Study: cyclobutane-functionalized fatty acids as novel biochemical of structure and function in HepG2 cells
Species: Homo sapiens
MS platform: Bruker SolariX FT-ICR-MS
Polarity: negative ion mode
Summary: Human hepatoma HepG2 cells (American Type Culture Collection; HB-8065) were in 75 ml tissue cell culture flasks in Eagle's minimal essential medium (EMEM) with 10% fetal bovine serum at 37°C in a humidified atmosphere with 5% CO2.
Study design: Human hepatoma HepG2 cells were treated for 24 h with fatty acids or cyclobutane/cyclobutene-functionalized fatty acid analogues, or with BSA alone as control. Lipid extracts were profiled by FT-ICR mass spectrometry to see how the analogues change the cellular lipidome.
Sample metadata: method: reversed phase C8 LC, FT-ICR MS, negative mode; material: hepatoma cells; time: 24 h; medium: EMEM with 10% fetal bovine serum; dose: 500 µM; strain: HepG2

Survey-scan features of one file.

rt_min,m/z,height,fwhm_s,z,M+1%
48.04,258.858,5.5e4,8,-,-
48.06,870.523,1.2e5,30,-,-
48.21,1427.918,1.0e5,8,-,-
48.25,751.514,1.2e5,27,-,-
48.25,650.189,9.4e4,9,-,-
48.28,857.650,1.3e5,6,-,-
48.33,981.097,1.1e5,38,-,-
48.34,793.513,6.9e4,5,-,-
48.37,807.575,1.2e5,17,-,-
48.48,1426.916,1.2e5,4,-,-
48.48,832.584,1.1e5,10,-,-
48.48,804.544,1.1e5,12,-,-
48.51,830.560,8.3e4,9,-,-
48.56,459.196,1.1e5,45,-,-
48.58,845.513,1.0e5,21,-,-
48.65,870.524,1.1e5,8,-,-
48.71,804.557,8.3e4,17,-,-
48.71,776.546,7.2e4,7,-,-
48.79,819.529,9.7e4,18,-,-
48.94,792.520,7.0e4,5,-,-
48.97,857.651,1.3e5,9,-,-
49.03,832.586,8.4e4,5,-,-
49.09,1425.910,1.1e5,4,-,-
49.10,981.097,1.2e5,12,-,-
49.15,870.523,1.1e5,13,-,-
49.18,804.558,1.1e5,4,-,-
49.21,650.625,6.0e4,6,-,-
49.36,1400.902,1.4e5,25,-,-
49.37,751.514,1.3e5,65,-,-
49.39,793.513,9.0e4,13,-,-
49.39,223.036,5.3e4,7,-,-
49.45,1454.943,1.3e5,11,-,-
49.46,870.524,1.0e5,12,-,-
49.48,819.530,9.3e4,8,-,-
49.51,669.056,6.3e4,10,-,-
49.59,857.652,1.3e5,25,-,-
49.67,981.098,1.2e5,32,-,-
49.73,1428.928,1.1e5,12,-,-
49.74,804.543,1.1e5,8,-,-
49.83,858.657,9.1e4,9,-,-
